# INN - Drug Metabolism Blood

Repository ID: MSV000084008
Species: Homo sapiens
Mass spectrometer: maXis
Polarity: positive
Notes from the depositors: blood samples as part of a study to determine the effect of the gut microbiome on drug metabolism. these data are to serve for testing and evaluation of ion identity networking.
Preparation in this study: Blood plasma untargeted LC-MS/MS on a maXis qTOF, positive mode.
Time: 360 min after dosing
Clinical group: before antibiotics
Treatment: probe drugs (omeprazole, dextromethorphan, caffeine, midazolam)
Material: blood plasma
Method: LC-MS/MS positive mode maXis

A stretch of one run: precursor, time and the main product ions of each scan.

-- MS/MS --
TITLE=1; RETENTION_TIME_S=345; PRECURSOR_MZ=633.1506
pic 223.062 intensité 213 | pic 224.066 intensité 277 | pic 355.071 intensité 196 | pic 356.069 intensité 300 | pic 357.070 intensité 211
pic 371.099 intensité 306 | pic 372.101 intensité 463 | pic 373.099 intensité 535 | pic 374.092 intensité 263 | pic 633.150 intensité 9999

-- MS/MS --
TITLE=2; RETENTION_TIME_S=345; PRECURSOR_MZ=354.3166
pic 75.029 intensité 1134 | pic 89.042 intensité 1016 | pic 97.102 intensité 957 | pic 99.061 intensité 869 | pic 129.071 intensité 869
pic 131.089 intensité 1105 | pic 295.281 intensité 810 | pic 313.289 intensité 2768 | pic 331.303 intensité 9999 | pic 332.319 intensité 1620

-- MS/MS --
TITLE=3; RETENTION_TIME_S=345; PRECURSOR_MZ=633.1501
pic 223.073 intensité 289 | pic 224.064 intensité 552 | pic 331.098 intensité 210 | pic 357.064 intensité 585 | pic 371.101 intensité 652
pic 372.105 intensité 393 | pic 373.103 intensité 771 | pic 374.102 intensité 366 | pic 631.463 intensité 310 | pic 633.151 intensité 9999

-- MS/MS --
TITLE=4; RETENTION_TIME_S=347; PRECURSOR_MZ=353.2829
pic 95.086 intensité 454 | pic 121.059 intensité 406 | pic 131.088 intensité 657 | pic 303.273 intensité 406 | pic 306.916 intensité 382
pic 331.309 intensité 2114 | pic 332.319 intensité 502 | pic 348.681 intensité 382 | pic 351.253 intensité 872 | pic 353.279 intensité 9999

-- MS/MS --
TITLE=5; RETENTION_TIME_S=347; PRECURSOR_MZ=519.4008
pic 237.145 intensité 558 | pic 239.161 intensité 9960 | pic 240.165 intensité 1695 | pic 293.204 intensité 619 | pic 303.225 intensité 2063
pic 321.237 intensité 504 | pic 377.267 intensité 1299 | pic 378.269 intensité 710 | pic 517.385 intensité 2384 | pic 519.402 intensité 9999

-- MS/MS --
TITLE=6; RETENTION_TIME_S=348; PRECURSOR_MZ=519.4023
pic 237.149 intensité 1025 | pic 239.160 intensité 9999 | pic 240.166 intensité 1511 | pic 247.168 intensité 761 | pic 293.207 intensité 1131
pic 303.230 intensité 2717 | pic 304.240 intensité 1268 | pic 377.266 intensité 2717 | pic 517.383 intensité 3022 | pic 519.399 intensité 9652

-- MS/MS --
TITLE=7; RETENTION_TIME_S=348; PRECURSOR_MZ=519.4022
pic 237.140 intensité 531 | pic 239.161 intensité 9999 | pic 240.165 intensité 1427 | pic 265.182 intensité 625 | pic 303.235 intensité 1771
pic 304.229 intensité 489 | pic 327.307 intensité 500 | pic 517.322 intensité 687 | pic 517.389 intensité 1448 | pic 519.398 intensité 8510

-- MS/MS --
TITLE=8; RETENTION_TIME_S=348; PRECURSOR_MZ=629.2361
pic 164.077 intensité 851 | pic 209.001 intensité 709 | pic 268.006 intensité 868 | pic 279.240 intensité 886 | pic 331.102 intensité 9999
pic 332.106 intensité 1329 | pic 343.105 intensité 5214 | pic 355.072 intensité 993 | pic 627.418 intensité 851 | pic 629.237 intensité 4626

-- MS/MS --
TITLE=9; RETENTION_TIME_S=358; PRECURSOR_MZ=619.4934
pic 339.251 intensité 1980 | pic 393.971 intensité 1033 | pic 415.973 intensité 712 | pic 455.980 intensité 924 | pic 475.993 intensité 936
pic 477.991 intensité 1326 | pic 540.006 intensité 3386 | pic 558.011 intensité 1498 | pic 617.483 intensité 2871 | pic 619.495 intensité 9999

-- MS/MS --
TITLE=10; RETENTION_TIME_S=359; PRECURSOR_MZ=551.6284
pic 182.015 intensité 7380 | pic 247.167 intensité 6668 | pic 296.325 intensité 6429 | pic 305.142 intensité 9521 | pic 330.811 intensité 8092
pic 420.759 intensité 6429 | pic 431.114 intensité 9999 | pic 443.199 intensité 9282 | pic 534.480 intensité 7141 | pic 549.428 intensité 6429

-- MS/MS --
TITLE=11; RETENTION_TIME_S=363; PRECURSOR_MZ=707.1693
pic 196.866 intensité 300 | pic 285.038 intensité 279 | pic 287.000 intensité 418 | pic 299.064 intensité 293 | pic 355.072 intensité 342
pic 357.071 intensité 321 | pic 366.902 intensité 342 | pic 429.109 intensité 349 | pic 517.704 intensité 265 | pic 707.167 intensité 9999

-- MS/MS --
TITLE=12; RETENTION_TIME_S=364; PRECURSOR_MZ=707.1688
pic 223.065 intensité 217 | pic 224.061 intensité 123 | pic 281.047 intensité 168 | pic 297.083 intensité 138 | pic 355.067 intensité 180
pic 357.068 intensité 324 | pic 371.103 intensité 194 | pic 373.103 intensité 287 | pic 447.123 intensité 127 | pic 707.170 intensité 9999

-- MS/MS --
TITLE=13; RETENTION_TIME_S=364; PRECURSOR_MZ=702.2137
pic 223.063 intensité 6308 | pic 297.080 intensité 3635 | pic 355.068 intensité 9999 | pic 356.067 intensité 5561 | pic 357.062 intensité 4091
pic 359.027 intensité 3764 | pic 371.101 intensité 9491 | pic 372.103 intensité 2873 | pic 373.091 intensité 2910 | pic 429.087 intensité 2780

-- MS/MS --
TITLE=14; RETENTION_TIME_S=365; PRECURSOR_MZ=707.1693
pic 223.057 intensité 192 | pic 356.070 intensité 202 | pic 357.061 intensité 147 | pic 358.074 intensité 213 | pic 371.099 intensité 192
pic 373.104 intensité 202 | pic 430.090 intensité 181 | pic 431.086 intensité 183 | pic 447.124 intensité 188 | pic 707.168 intensité 9999

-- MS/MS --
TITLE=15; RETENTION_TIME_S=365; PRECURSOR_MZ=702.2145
pic 223.065 intensité 6791 | pic 281.052 intensité 3344 | pic 355.068 intensité 9896 | pic 359.031 intensité 4758 | pic 371.098 intensité 9999
pic 372.101 intensité 4724 | pic 373.099 intensité 4311 | pic 429.088 intensité 5000 | pic 430.085 intensité 3828 | pic 446.123 intensité 3723

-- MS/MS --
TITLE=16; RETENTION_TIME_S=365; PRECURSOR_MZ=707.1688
pic 196.861 intensité 293 | pic 299.057 intensité 286 | pic 357.076 intensité 337 | pic 371.101 intensité 703 | pic 372.099 intensité 644
pic 373.117 intensité 425 | pic 379.007 intensité 322 | pic 572.610 intensité 286 | pic 705.531 intensité 322 | pic 707.167 intensité 9999

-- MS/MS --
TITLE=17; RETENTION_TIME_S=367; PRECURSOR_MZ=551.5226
pic 204.911 intensité 4597 | pic 257.145 intensité 4252 | pic 282.273 intensité 4827 | pic 296.230 intensité 4482 | pic 296.264 intensité 9999
pic 298.347 intensité 9079 | pic 299.343 intensité 4252 | pic 344.229 intensité 4137 | pic 367.915 intensité 4252 | pic 517.432 intensité 4137

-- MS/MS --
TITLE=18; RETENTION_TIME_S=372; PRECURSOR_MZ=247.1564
pic 83.059 intensité 916 | pic 90.977 intensité 1312 | pic 124.085 intensité 9999 | pic 125.978 intensité 743 | pic 148.087 intensité 990
pic 149.061 intensité 842 | pic 164.960 intensité 643 | pic 207.143 intensité 643 | pic 222.869 intensité 594 | pic 223.994 intensité 940

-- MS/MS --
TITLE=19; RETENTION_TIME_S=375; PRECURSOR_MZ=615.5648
pic 80.948 intensité 9999 | pic 90.977 intensité 3228 | pic 258.821 intensité 3540 | pic 329.158 intensité 3228 | pic 337.226 intensité 3228
pic 367.081 intensité 3123 | pic 387.039 intensité 4061 | pic 535.237 intensité 4374 | pic 545.368 intensité 3123 | pic 612.557 intensité 3540

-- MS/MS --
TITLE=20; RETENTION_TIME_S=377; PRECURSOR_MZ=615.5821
pic 80.945 intensité 739 | pic 113.059 intensité 956 | pic 199.095 intensité 935 | pic 270.929 intensité 935 | pic 274.930 intensité 761
pic 381.303 intensité 1000 | pic 494.797 intensité 848 | pic 546.882 intensité 848 | pic 610.012 intensité 848 | pic 615.586 intensité 9999

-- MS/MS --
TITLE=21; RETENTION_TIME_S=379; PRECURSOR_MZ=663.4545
pic 383.135 intensité 1014 | pic 439.195 intensité 2544 | pic 440.205 intensité 1193 | pic 495.267 intensité 5366 | pic 496.266 intensité 2464
pic 551.321 intensité 3955 | pic 552.332 intensité 1869 | pic 607.395 intensité 5327 | pic 608.394 intensité 2027 | pic 663.459 intensité 9999

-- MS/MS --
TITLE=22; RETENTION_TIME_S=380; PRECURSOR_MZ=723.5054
pic 439.199 intensité 385 | pic 495.263 intensité 996 | pic 551.323 intensité 569 | pic 552.336 intensité 678 | pic 607.397 intensité 1699
pic 663.450 intensité 2578 | pic 664.445 intensité 536 | pic 665.457 intensité 511 | pic 685.436 intensité 9999 | pic 686.444 intensité 4694

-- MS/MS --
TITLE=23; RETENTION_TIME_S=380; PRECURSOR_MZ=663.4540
pic 327.083 intensité 866 | pic 383.132 intensité 1017 | pic 439.205 intensité 2110 | pic 495.264 intensité 3755 | pic 496.270 intensité 1612
pic 551.326 intensité 4404 | pic 552.329 intensité 1677 | pic 607.395 intensité 4221 | pic 608.396 intensité 2262 | pic 663.461 intensité 9999

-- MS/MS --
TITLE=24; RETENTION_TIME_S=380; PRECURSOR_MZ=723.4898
pic 383.136 intensité 410 | pic 495.266 intensité 1870 | pic 496.276 intensité 457 | pic 551.332 intensité 853 | pic 552.341 intensité 840
pic 607.387 intensité 997 | pic 663.455 intensité 2519 | pic 664.459 intensité 2075 | pic 685.435 intensité 9999 | pic 686.435 intensité 3064

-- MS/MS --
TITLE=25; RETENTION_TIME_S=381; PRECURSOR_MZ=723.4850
pic 439.200 intensité 411 | pic 551.331 intensité 1321 | pic 552.334 intensité 570 | pic 607.400 intensité 1169 | pic 608.396 intensité 1140
pic 663.455 intensité 2368 | pic 664.456 intensité 1211 | pic 685.436 intensité 9999 | pic 686.441 intensité 3298 | pic 687.455 intensité 448

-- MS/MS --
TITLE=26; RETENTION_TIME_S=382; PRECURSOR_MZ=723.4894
pic 439.200 intensité 465 | pic 495.271 intensité 581 | pic 551.326 intensité 1062 | pic 607.392 intensité 1540 | pic 608.395 intensité 550
pic 663.455 intensité 2693 | pic 664.456 intensité 972 | pic 685.438 intensité 9999 | pic 686.441 intensité 1946 | pic 687.439 intensité 640

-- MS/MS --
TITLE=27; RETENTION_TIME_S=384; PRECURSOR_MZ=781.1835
pic 238.910 intensité 1059 | pic 256.819 intensité 1235 | pic 300.916 intensité 1323 | pic 357.078 intensité 1235 | pic 358.070 intensité 1147
pic 359.026 intensité 1265 | pic 371.101 intensité 1442 | pic 612.850 intensité 1177 | pic 722.010 intensité 1177 | pic 781.194 intensité 9999

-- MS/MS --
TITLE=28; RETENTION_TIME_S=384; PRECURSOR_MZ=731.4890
pic 235.908 intensité 1590 | pic 254.817 intensité 1136 | pic 390.808 intensité 1201 | pic 402.724 intensité 1136 | pic 565.458 intensité 1169
pic 650.779 intensité 1299 | pic 686.446 intensité 5390 | pic 687.446 intensité 9999 | pic 688.453 intensité 1655 | pic 713.665 intensité 1299

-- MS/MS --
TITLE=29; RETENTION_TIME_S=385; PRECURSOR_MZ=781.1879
pic 124.087 intensité 395 | pic 355.070 intensité 589 | pic 356.069 intensité 702 | pic 371.094 intensité 420 | pic 372.098 intensité 511
pic 373.099 intensité 458 | pic 445.118 intensité 342 | pic 447.116 intensité 356 | pic 505.101 intensité 472 | pic 781.189 intensité 9999

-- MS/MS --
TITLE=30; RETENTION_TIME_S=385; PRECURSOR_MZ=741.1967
pic 240.096 intensité 2585 | pic 282.048 intensité 2210 | pic 299.060 intensité 9999 | pic 355.068 intensité 3469 | pic 360.027 intensité 2822
pic 415.026 intensité 2142 | pic 429.092 intensité 3945 | pic 431.077 intensité 2654 | pic 433.308 intensité 3198 | pic 503.102 intensité 5781

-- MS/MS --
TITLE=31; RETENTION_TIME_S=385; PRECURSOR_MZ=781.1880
pic 223.060 intensité 376 | pic 355.065 intensité 388 | pic 356.068 intensité 665 | pic 357.062 intensité 601 | pic 371.094 intensité 539
pic 372.101 intensité 626 | pic 373.096 intensité 801 | pic 430.084 intensité 351 | pic 446.117 intensité 398 | pic 781.187 intensité 9999

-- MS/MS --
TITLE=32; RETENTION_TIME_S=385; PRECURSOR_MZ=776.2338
pic 223.062 intensité 3564 | pic 281.050 intensité 3610 | pic 297.083 intensité 3776 | pic 299.059 intensité 3188 | pic 355.074 intensité 9125
pic 356.072 intensité 3564 | pic 359.027 intensité 3383 | pic 371.101 intensité 9999 | pic 372.099 intensité 5029 | pic 445.119 intensité 6118

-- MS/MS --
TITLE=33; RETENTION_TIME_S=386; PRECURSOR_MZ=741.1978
pic 149.043 intensité 2534 | pic 225.039 intensité 1857 | pic 281.051 intensité 3288 | pic 299.060 intensité 9999 | pic 355.068 intensité 2204
pic 415.038 intensité 2398 | pic 429.096 intensité 2167 | pic 430.085 intensité 3403 | pic 503.104 intensité 2785 | pic 685.441 intensité 2688

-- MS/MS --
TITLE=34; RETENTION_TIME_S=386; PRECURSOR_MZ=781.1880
pic 355.077 intensité 426 | pic 356.061 intensité 551 | pic 357.070 intensité 699 | pic 358.069 intensité 611 | pic 371.103 intensité 1125
pic 372.100 intensité 810 | pic 373.101 intensité 509 | pic 431.079 intensité 699 | pic 445.115 intensité 426 | pic 781.191 intensité 9999

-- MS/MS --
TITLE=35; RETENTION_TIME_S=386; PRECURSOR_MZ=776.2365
pic 223.064 intensité 6825 | pic 267.000 intensité 3413 | pic 281.048 intensité 4743 | pic 297.083 intensité 3720 | pic 299.061 intensité 6347
pic 355.068 intensité 7885 | pic 356.073 intensité 9418 | pic 371.099 intensité 9999 | pic 431.085 intensité 3379 | pic 445.123 intensité 4812

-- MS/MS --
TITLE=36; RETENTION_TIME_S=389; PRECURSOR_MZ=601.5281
pic 103.005 intensité 1199 | pic 181.877 intensité 1438 | pic 198.991 intensité 1335 | pic 284.815 intensité 1986 | pic 385.177 intensité 1233
pic 547.789 intensité 1267 | pic 558.466 intensité 1233 | pic 599.471 intensité 1678 | pic 599.634 intensité 1610 | pic 601.523 intensité 9999

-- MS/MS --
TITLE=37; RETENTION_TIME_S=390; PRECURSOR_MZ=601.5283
pic 82.949 intensité 1554 | pic 96.923 intensité 1294 | pic 197.092 intensité 1489 | pic 267.159 intensité 1327 | pic 432.760 intensité 1294
pic 432.962 intensité 1359 | pic 538.040 intensité 1748 | pic 578.987 intensité 1489 | pic 599.457 intensité 1423 | pic 601.525 intensité 9999

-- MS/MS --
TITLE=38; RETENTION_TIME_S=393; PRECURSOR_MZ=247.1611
pic 80.949 intensité 1434 | pic 107.965 intensité 1039 | pic 124.086 intensité 9999 | pic 125.088 intensité 665 | pic 148.088 intensité 707
pic 149.019 intensité 707 | pic 164.957 intensité 748 | pic 206.137 intensité 1019 | pic 212.882 intensité 915 | pic 247.165 intensité 2370

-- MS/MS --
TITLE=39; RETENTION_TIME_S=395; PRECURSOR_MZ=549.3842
pic 105.040 intensité 8124 | pic 188.099 intensité 7084 | pic 270.867 intensité 6459 | pic 295.265 intensité 8124 | pic 298.342 intensité 8539
pic 335.153 intensité 6874 | pic 366.796 intensité 7499 | pic 395.016 intensité 7084 | pic 504.047 intensité 7289 | pic 549.390 intensité 9999

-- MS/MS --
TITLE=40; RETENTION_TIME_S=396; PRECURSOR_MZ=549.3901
pic 80.946 intensité 5981 | pic 194.077 intensité 4331 | pic 196.866 intensité 4948 | pic 210.976 intensité 6288 | pic 314.275 intensité 3506
pic 353.819 intensité 4331 | pic 435.939 intensité 3608 | pic 547.406 intensité 3918 | pic 547.472 intensité 4948 | pic 549.387 intensité 9999

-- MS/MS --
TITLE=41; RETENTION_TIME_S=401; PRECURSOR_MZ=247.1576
pic 80.946 intensité 1705 | pic 124.060 intensité 603 | pic 124.087 intensité 9999 | pic 148.086 intensité 1039 | pic 189.001 intensité 956
pic 197.984 intensité 478 | pic 204.930 intensité 810 | pic 212.873 intensité 831 | pic 235.892 intensité 707

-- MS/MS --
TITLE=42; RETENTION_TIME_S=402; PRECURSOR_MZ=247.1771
pic 80.948 intensité 2033 | pic 124.086 intensité 9999 | pic 148.063 intensité 256 | pic 165.113 intensité 1326 | pic 190.002 intensité 452
pic 205.928 intensité 452 | pic 206.142 intensité 873 | pic 207.978 intensité 467

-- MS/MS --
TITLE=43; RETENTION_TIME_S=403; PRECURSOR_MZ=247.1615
pic 80.947 intensité 914 | pic 98.955 intensité 289 | pic 124.086 intensité 9999 | pic 125.089 intensité 544 | pic 148.087 intensité 1215
pic 165.114 intensité 382 | pic 189.113 intensité 741 | pic 190.119 intensité 393 | pic 206.138 intensité 312 | pic 207.145 intensité 347

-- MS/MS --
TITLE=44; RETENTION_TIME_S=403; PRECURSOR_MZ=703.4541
pic 107.970 intensité 1367 | pic 138.905 intensité 1367 | pic 225.887 intensité 1700 | pic 256.817 intensité 1333 | pic 360.311 intensité 1333
pic 428.803 intensité 1300 | pic 539.023 intensité 1333 | pic 637.000 intensité 1833 | pic 644.008 intensité 1500 | pic 703.457 intensité 9999

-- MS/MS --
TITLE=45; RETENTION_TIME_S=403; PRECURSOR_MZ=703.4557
pic 138.908 intensité 1003 | pic 206.898 intensité 1776 | pic 233.912 intensité 1031 | pic 295.099 intensité 917 | pic 297.063 intensité 945
pic 371.087 intensité 1376 | pic 542.287 intensité 1003 | pic 580.971 intensité 1232 | pic 655.098 intensité 974 | pic 703.456 intensité 9999

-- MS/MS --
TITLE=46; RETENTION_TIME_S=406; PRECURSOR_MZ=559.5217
pic 80.950 intensité 831 | pic 90.976 intensité 904 | pic 107.967 intensité 831 | pic 344.737 intensité 904 | pic 371.179 intensité 953
pic 375.736 intensité 880 | pic 478.955 intensité 929 | pic 557.398 intensité 1002 | pic 557.443 intensité 1272 | pic 559.521 intensité 9999

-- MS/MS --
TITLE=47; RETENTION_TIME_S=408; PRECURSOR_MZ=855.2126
pic 300.104 intensité 1346 | pic 305.078 intensité 1346 | pic 356.082 intensité 1282 | pic 373.104 intensité 2019 | pic 378.994 intensité 1315
pic 464.123 intensité 1794 | pic 504.955 intensité 1603 | pic 790.912 intensité 1506 | pic 792.865 intensité 1571 | pic 855.209 intensité 9999

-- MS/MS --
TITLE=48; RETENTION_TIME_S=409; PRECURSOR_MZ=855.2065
pic 300.064 intensité 420 | pic 355.072 intensité 1145 | pic 356.066 intensité 428 | pic 357.065 intensité 496 | pic 371.097 intensité 862
pic 372.103 intensité 1260 | pic 373.102 intensité 542 | pic 374.099 intensité 542 | pic 445.123 intensité 473 | pic 855.208 intensité 9999

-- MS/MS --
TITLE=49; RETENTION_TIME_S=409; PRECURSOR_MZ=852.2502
pic 223.071 intensité 1688 | pic 297.077 intensité 1994 | pic 355.068 intensité 6596 | pic 356.075 intensité 3069 | pic 371.098 intensité 9999
pic 372.098 intensité 3120 | pic 373.098 intensité 1483 | pic 429.085 intensité 1866 | pic 431.081 intensité 2148 | pic 445.117 intensité 2174

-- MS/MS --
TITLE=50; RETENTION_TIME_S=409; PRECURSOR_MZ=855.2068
pic 355.073 intensité 767 | pic 356.070 intensité 539 | pic 357.069 intensité 460 | pic 371.099 intensité 640 | pic 372.105 intensité 471
pic 373.092 intensité 407 | pic 429.086 intensité 682 | pic 446.115 intensité 635 | pic 447.121 intensité 444 | pic 855.206 intensité 9999

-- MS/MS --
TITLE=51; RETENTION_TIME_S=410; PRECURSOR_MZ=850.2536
pic 167.057 intensité 2152 | pic 297.082 intensité 1695 | pic 299.055 intensité 2261 | pic 355.070 intensité 9999 | pic 356.072 intensité 4414
pic 357.071 intensité 2610 | pic 371.105 intensité 6498 | pic 372.104 intensité 4348 | pic 429.089 intensité 1782 | pic 445.118 intensité 2868

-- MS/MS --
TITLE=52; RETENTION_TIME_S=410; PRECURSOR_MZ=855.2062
pic 297.088 intensité 752 | pic 299.070 intensité 581 | pic 355.068 intensité 1651 | pic 357.072 intensité 1389 | pic 371.101 intensité 1538
pic 372.104 intensité 820 | pic 373.101 intensité 1617 | pic 430.090 intensité 581 | pic 447.119 intensité 763 | pic 855.201 intensité 9999

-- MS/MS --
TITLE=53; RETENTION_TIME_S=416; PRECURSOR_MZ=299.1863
pic 80.951 intensité 1348 | pic 162.906 intensité 686 | pic 184.866 intensité 907 | pic 185.893 intensité 711 | pic 186.223 intensité 833
pic 239.145 intensité 784 | pic 255.135 intensité 760 | pic 255.903 intensité 931 | pic 256.258 intensité 588 | pic 299.182 intensité 9999

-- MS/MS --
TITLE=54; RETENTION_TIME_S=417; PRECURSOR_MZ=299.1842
pic 80.948 intensité 801 | pic 149.133 intensité 607 | pic 159.117 intensité 461 | pic 162.909 intensité 510 | pic 174.942 intensité 679
pic 213.009 intensité 825 | pic 240.905 intensité 510 | pic 252.051 intensité 534 | pic 297.286 intensité 534 | pic 299.183 intensité 9999

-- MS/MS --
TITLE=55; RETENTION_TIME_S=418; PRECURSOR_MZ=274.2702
pic 80.947 intensité 9999 | pic 82.944 intensité 6224 | pic 90.977 intensité 7166 | pic 119.092 intensité 9240 | pic 133.981 intensité 4527
pic 190.967 intensité 4337 | pic 204.982 intensité 6037 | pic 213.982 intensité 6978 | pic 260.975 intensité 6037

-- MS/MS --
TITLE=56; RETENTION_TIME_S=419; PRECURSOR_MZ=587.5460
pic 80.948 intensité 2355 | pic 107.968 intensité 3225 | pic 213.988 intensité 1484 | pic 216.917 intensité 1032 | pic 299.140 intensité 3452
pic 312.921 intensité 1355 | pic 342.804 intensité 1355 | pic 408.997 intensité 1871 | pic 527.995 intensité 1032 | pic 587.549 intensité 9999

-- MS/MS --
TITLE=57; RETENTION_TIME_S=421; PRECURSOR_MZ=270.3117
pic 144.997 intensité 735 | pic 210.111 intensité 441 | pic 223.919 intensité 613 | pic 233.071 intensité 711 | pic 246.945 intensité 613
pic 270.315 intensité 9999

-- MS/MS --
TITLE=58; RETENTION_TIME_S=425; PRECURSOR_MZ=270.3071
pic 171.072 intensité 9999 | pic 182.096 intensité 7693

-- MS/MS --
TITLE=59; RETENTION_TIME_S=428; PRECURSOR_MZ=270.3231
pic 137.983 intensité 4814 | pic 156.012 intensité 6297 | pic 184.091 intensité 4629 | pic 186.215 intensité 4814 | pic 187.225 intensité 9999
pic 190.900 intensité 4076 | pic 202.020 intensité 7221 | pic 230.141 intensité 4814 | pic 231.141 intensité 4261 | pic 254.244 intensité 7221

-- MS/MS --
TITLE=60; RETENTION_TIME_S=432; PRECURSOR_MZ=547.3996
pic 82.946 intensité 6708 | pic 92.051 intensité 4023 | pic 148.983 intensité 3901 | pic 189.900 intensité 5854 | pic 215.032 intensité 4877
pic 216.023 intensité 4633 | pic 264.847 intensité 6342 | pic 332.178 intensité 4023 | pic 345.086 intensité 5000 | pic 545.374 intensité 9999

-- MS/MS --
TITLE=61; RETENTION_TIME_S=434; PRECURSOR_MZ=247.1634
pic 122.982 intensité 198 | pic 124.086 intensité 9999 | pic 125.083 intensité 330 | pic 148.087 intensité 1387 | pic 190.111 intensité 308
pic 200.113 intensité 176 | pic 206.135 intensité 572 | pic 212.879 intensité 330 | pic 213.004 intensité 451 | pic 247.163 intensité 1265

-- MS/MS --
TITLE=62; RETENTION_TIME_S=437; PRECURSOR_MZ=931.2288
pic 152.111 intensité 1598 | pic 189.052 intensité 1438 | pic 266.069 intensité 1310 | pic 303.902 intensité 1182 | pic 517.894 intensité 1310
pic 550.837 intensité 1182 | pic 633.760 intensité 1182 | pic 811.777 intensité 1246 | pic 929.219 intensité 6611 | pic 931.228 intensité 9999

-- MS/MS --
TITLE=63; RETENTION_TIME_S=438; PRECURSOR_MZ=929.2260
pic 256.817 intensité 1754 | pic 283.040 intensité 1477 | pic 356.074 intensité 3999 | pic 357.070 intensité 1384 | pic 372.101 intensité 2739
pic 417.029 intensité 1538 | pic 429.099 intensité 1877 | pic 492.744 intensité 1477 | pic 592.137 intensité 1815 | pic 929.223 intensité 9999

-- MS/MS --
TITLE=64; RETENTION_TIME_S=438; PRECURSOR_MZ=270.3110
pic 80.947 intensité 518 | pic 82.947 intensité 850 | pic 135.002 intensité 1276 | pic 148.090 intensité 684 | pic 150.965 intensité 444
pic 182.095 intensité 776 | pic 210.993 intensité 721 | pic 214.145 intensité 739 | pic 254.245 intensité 554 | pic 270.315 intensité 9999

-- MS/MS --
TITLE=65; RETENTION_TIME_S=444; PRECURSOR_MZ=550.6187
pic 87.983 intensité 3737 | pic 139.000 intensité 4397 | pic 226.991 intensité 4616 | pic 268.955 intensité 3737 | pic 294.944 intensité 3515
pic 298.344 intensité 9999 | pic 412.872 intensité 6592 | pic 413.272 intensité 3626 | pic 481.868 intensité 4397 | pic 548.607 intensité 5605

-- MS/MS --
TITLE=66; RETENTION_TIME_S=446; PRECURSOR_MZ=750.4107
pic 216.925 intensité 1632 | pic 218.922 intensité 1837 | pic 226.950 intensité 1166 | pic 387.210 intensité 1604 | pic 471.162 intensité 1137
pic 693.350 intensité 1604 | pic 709.374 intensité 9999 | pic 710.378 intensité 2507 | pic 711.379 intensité 2127 | pic 712.406 intensité 2654

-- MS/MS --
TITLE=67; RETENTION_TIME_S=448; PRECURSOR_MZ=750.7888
pic 158.960 intensité 1487 | pic 216.923 intensité 1371 | pic 226.948 intensité 3091 | pic 271.899 intensité 1399 | pic 352.897 intensité 1604
pic 695.345 intensité 1545 | pic 709.373 intensité 9999 | pic 710.400 intensité 2856 | pic 711.376 intensité 5073 | pic 712.385 intensité 1924

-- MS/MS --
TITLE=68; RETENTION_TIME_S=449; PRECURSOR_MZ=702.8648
pic 90.978 intensité 1525 | pic 158.963 intensité 3125 | pic 216.916 intensité 1000 | pic 226.950 intensité 9999 | pic 362.924 intensité 3501
pic 384.940 intensité 1400 | pic 430.908 intensité 6000 | pic 432.842 intensité 1274 | pic 670.867 intensité 900 | pic 684.113 intensité 1025

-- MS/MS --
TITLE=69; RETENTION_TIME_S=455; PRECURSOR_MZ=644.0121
pic 162.922 intensité 451 | pic 268.016 intensité 521 | pic 318.869 intensité 423 | pic 336.883 intensité 451 | pic 385.788 intensité 493
pic 391.714 intensité 437 | pic 443.784 intensité 507 | pic 448.794 intensité 521 | pic 592.339 intensité 507 | pic 644.008 intensité 9999
